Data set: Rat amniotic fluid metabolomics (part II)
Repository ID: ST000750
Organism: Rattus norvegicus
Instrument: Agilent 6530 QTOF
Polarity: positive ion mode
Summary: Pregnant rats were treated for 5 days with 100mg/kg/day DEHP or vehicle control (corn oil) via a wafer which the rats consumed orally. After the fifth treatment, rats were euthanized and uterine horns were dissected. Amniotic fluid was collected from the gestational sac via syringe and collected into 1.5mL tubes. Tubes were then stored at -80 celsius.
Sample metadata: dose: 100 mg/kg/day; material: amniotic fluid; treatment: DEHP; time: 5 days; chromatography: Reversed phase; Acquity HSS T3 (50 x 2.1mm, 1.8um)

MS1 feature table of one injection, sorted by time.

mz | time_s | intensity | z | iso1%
124.073 | 1146 | 1.8e3 | - | -
153.591 | 1147 | 6.5e3 | 2 | 20
265.169 | 1147 | 4.3e3 | 1 | 23
135.117 | 1147 | 7.4e3 | 1 | 16
153.127 | 1147 | 5.6e3 | - | -
174.105 | 1147 | 2.6e3 | 2 | 24
121.098 | 1147 | 2.3e3 | - | -
145.087 | 1148 | 2.8e3 | - | -
151.037 | 1149 | 2.7e3 | - | -
233.190 | 1152 | 3.6e3 | - | -
156.988 | 1152 | 2.2e3 | - | -
144.983 | 1152 | 3.4e3 | - | -
743.241 | 1152 | 1.8e3 | - | -
136.041 | 1154 | 1.8e3 | - | -
299.163 | 1154 | 3.9e3 | - | -
337.234 | 1157 | 2.3e3 | - | -
273.183 | 1158 | 7.4e3 | 1 | 21
299.201 | 1159 | 6.3e3 | 1 | 26
113.964 | 1160 | 5.0e3 | - | -
293.208 | 1161 | 2.4e3 | - | -
200.024 | 1162 | 2.7e3 | - | -
129.029 | 1163 | 3.2e3 | - | -
319.223 | 1163 | 2.0e3 | - | -
309.207 | 1163 | 7.4e3 | 1 | 18
194.595 | 1163 | 3.0e3 | - | -
235.168 | 1163 | 2.5e3 | - | -
129.027 | 1166 | 3.7e3 | - | -
140.962 | 1166 | 2.9e3 | - | -
143.031 | 1166 | 2.5e3 | - | -
307.097 | 1167 | 2.6e3 | - | -
265.177 | 1168 | 2.0e3 | - | -
726.988 | 1169 | 2.9e3 | - | -
726.787 | 1169 | 3.2e3 | - | -
726.589 | 1170 | 2.7e3 | - | -
727.184 | 1170 | 2.1e3 | - | -
251.199 | 1172 | 4.6e3 | - | -
267.192 | 1172 | 2.9e3 | - | -
597.331 | 1172 | 2.3e3 | - | -
606.333 | 1173 | 8.9e3 | 1 | 37
289.178 | 1173 | 4.8e3 | 1 | 16
351.246 | 1173 | 1.9e3 | - | -
293.206 | 1174 | 2.1e3 | - | -
583.255 | 1176 | 1.8e3 | 1 | 44
185.589 | 1177 | 3.6e3 | - | -
332.332 | 1177 | 2.8e3 | 1 | 24
178.581 | 1177 | 2.1e3 | - | -
253.173 | 1177 | 1.8e3 | - | -
277.184 | 1178 | 2.9e3 | - | -
393.160 | 1178 | 2.4e3 | - | -
194.594 | 1178 | 1.8e3 | - | -
140.962 | 1178 | 3.0e3 | - | -
501.320 | 1179 | 3.7e3 | 1 | 30
479.338 | 1179 | 3.1e3 | 1 | 37
267.189 | 1180 | 2.2e3 | - | -
143.032 | 1180 | 2.2e3 | - | -
325.203 | 1182 | 3.0e3 | - | -
157.577 | 1182 | 1.8e3 | - | -
139.969 | 1182 | 2.2e3 | - | -
178.092 | 1183 | 6.5e3 | - | -
178.589 | 1183 | 2.0e3 | - | -
349.060 | 1184 | 4.0e3 | - | -
258.279 | 1184 | 2.6e3 | - | -
152.948 | 1185 | 2.2e3 | - | -
139.973 | 1186 | 2.3e3 | - | -
539.113 | 1186 | 1.8e3 | 1 | 34
253.178 | 1187 | 2.4e3 | - | -
321.237 | 1188 | 1.9e3 | - | -
156.990 | 1188 | 2.5e3 | - | -
249.182 | 1188 | 1.8e3 | 1 | 21
253.173 | 1189 | 1.8e3 | - | -
363.149 | 1190 | 4.2e3 | 1 | 20
358.171 | 1190 | 3.9e3 | - | -
317.147 | 1190 | 3.5e3 | 1 | 21
389.267 | 1190 | 2.8e3 | - | -
159.073 | 1190 | 2.6e3 | - | -
265.180 | 1190 | 1.8e3 | - | -
317.145 | 1190 | 3.1e3 | 1 | 24
57.070 | 1190 | 2.3e3 | - | -
337.234 | 1191 | 3.8e3 | - | -
296.222 | 1191 | 2.5e3 | - | -
129.027 | 1191 | 3.6e3 | - | -
257.107 | 1192 | 3.0e3 | - | -
311.130 | 1192 | 2.4e3 | - | -
797.487 | 1192 | 2.2e3 | 1 | 55
691.446 | 1192 | 6.1e3 | 1 | 45
299.122 | 1192 | 4.8e3 | - | -
211.102 | 1192 | 3.3e3 | - | -
298.134 | 1192 | 2.0e3 | - | -
293.159 | 1192 | 1.8e3 | - | -
445.332 | 1193 | 6.4e3 | 1 | 40
624.317 | 1193 | 4.7e3 | 1 | 44
561.294 | 1193 | 2.0e3 | 1 | 55
923.013 | 1193 | 2.0e3 | - | -
520.838 | 1193 | 7.6e3 | 2 | 66
463.342 | 1193 | 7.2e3 | 1 | 32
961.698 | 1193 | 4.6e3 | 1 | 60
622.305 | 1193 | 4.4e3 | 1 | 50
526.412 | 1193 | 3.4e3 | 1 | 36
565.807 | 1193 | 2.8e3 | - | -
740.496 | 1193 | 2.7e3 | 2 | 71
774.489 | 1193 | 2.6e3 | 2 | 104
512.398 | 1193 | 2.5e3 | 1 | 40
522.326 | 1193 | 2.5e3 | 3 | 52
568.307 | 1193 | 2.0e3 | - | -
321.694 | 1193 | 2.0e3 | - | -
464.343 | 1193 | 2.0e3 | - | -
335.224 | 1193 | 2.0e3 | - | -
351.247 | 1193 | 1.9e3 | - | -
581.277 | 1193 | 1.9e3 | - | -
743.505 | 1193 | 1.8e3 | 2 | 87
612.293 | 1194 | 4.0e3 | - | -
519.309 | 1194 | 3.5e3 | 1 | 42
569.298 | 1194 | 2.3e3 | - | -
596.304 | 1194 | 2.0e3 | - | -
521.982 | 1194 | 2.0e3 | - | -
613.288 | 1194 | 1.8e3 | - | -
280.667 | 1195 | 1.8e3 | - | -
267.173 | 1195 | 2.3e3 | - | -
355.260 | 1197 | 4.2e3 | 1 | 31
173.970 | 1198 | 1.8e3 | - | -
373.277 | 1198 | 3.0e3 | - | -
332.331 | 1199 | 4.4e3 | 1 | 28
328.143 | 1200 | 2.7e3 | 2 | 36
235.168 | 1200 | 2.6e3 | - | -
142.972 | 1202 | 4.3e3 | - | -
129.027 | 1202 | 3.6e3 | - | -
144.983 | 1202 | 3.2e3 | - | -
267.172 | 1203 | 2.2e3 | - | -
415.147 | 1203 | 1.9e3 | - | -
208.075 | 1204 | 3.2e3 | 2 | 25
228.589 | 1204 | 7.6e3 | 2 | 34
271.167 | 1204 | 3.7e3 | - | -
163.075 | 1205 | 3.6e3 | - | -
185.100 | 1205 | 2.3e3 | - | -
301.142 | 1206 | 7.5e3 | 1 | 22
149.020 | 1206 | 2.1e3 | - | -
285.148 | 1206 | 2.1e3 | - | -
139.973 | 1206 | 2.0e3 | - | -
757.355 | 1207 | 3.1e3 | 1 | 45
263.173 | 1207 | 2.8e3 | - | -
277.184 | 1207 | 1.9e3 | - | -
310.236 | 1209 | 3.5e3 | - | -
188.918 | 1210 | 1.8e3 | - | -
573.174 | 1211 | 4.5e3 | 1 | 35
321.239 | 1213 | 2.2e3 | - | -
139.970 | 1215 | 2.1e3 | - | -
222.960 | 1215 | 1.8e3 | - | -
151.036 | 1219 | 2.5e3 | - | -
255.196 | 1220 | 2.8e3 | - | -
267.193 | 1220 | 2.3e3 | - | -
156.990 | 1220 | 2.5e3 | - | -
112.007 | 1221 | 2.0e3 | - | -
332.332 | 1222 | 6.4e3 | 1 | 26
200.200 | 1223 | 5.1e3 | 1 | 17
222.182 | 1223 | 2.5e3 | - | -
188.917 | 1223 | 2.0e3 | - | -
185.996 | 1223 | 1.9e3 | - | -
128.987 | 1224 | 8.4e3 | - | -
140.071 | 1224 | 2.0e3 | - | -
289.179 | 1224 | 2.3e3 | 1 | 25
142.974 | 1226 | 4.2e3 | - | -
139.974 | 1226 | 1.8e3 | - | -
398.327 | 1229 | 1.8e3 | - | -
191.055 | 1229 | 6.1e3 | 2 | 21
435.214 | 1229 | 1.8e3 | - | -
707.283 | 1230 | 2.5e3 | 1 | 48
343.156 | 1230 | 6.2e3 | 1 | 25
427.107 | 1230 | 3.8e3 | 1 | 25
295.221 | 1230 | 1.8e3 | - | -
211.568 | 1231 | 8.7e3 | 2 | 27
388.212 | 1231 | 2.1e3 | - | -
117.958 | 1232 | 1.8e3 | - | -
142.974 | 1233 | 4.3e3 | - | -
282.278 | 1233 | 2.4e3 | - | -
156.992 | 1234 | 2.3e3 | - | -
322.269 | 1234 | 2.1e3 | - | -
139.972 | 1234 | 2.0e3 | - | -
117.955 | 1234 | 1.8e3 | - | -
143.031 | 1235 | 2.6e3 | - | -
173.971 | 1235 | 1.8e3 | - | -
142.030 | 1235 | 2.3e3 | - | -
144.983 | 1237 | 3.4e3 | - | -
267.179 | 1237 | 3.1e3 | - | -
140.070 | 1237 | 2.3e3 | - | -
357.240 | 1237 | 2.2e3 | - | -
132.101 | 1237 | 2.4e3 | - | -
200.025 | 1239 | 2.7e3 | - | -
149.022 | 1241 | 6.2e3 | - | -
363.112 | 1241 | 4.2e3 | 1 | 23
579.294 | 1241 | 3.4e3 | 1 | 43
200.083 | 1241 | 3.4e3 | 2 | 18
324.220 | 1241 | 2.1e3 | - | -
57.070 | 1241 | 5.5e3 | - | -
142.977 | 1242 | 3.9e3 | - | -
267.174 | 1244 | 5.1e3 | - | -
337.236 | 1245 | 4.0e3 | 1 | 27
397.098 | 1245 | 2.4e3 | 1 | 28
91.055 | 1246 | 8.3e3 | 1 | 7
351.101 | 1246 | 4.9e3 | - | -
302.070 | 1246 | 4.3e3 | - | -
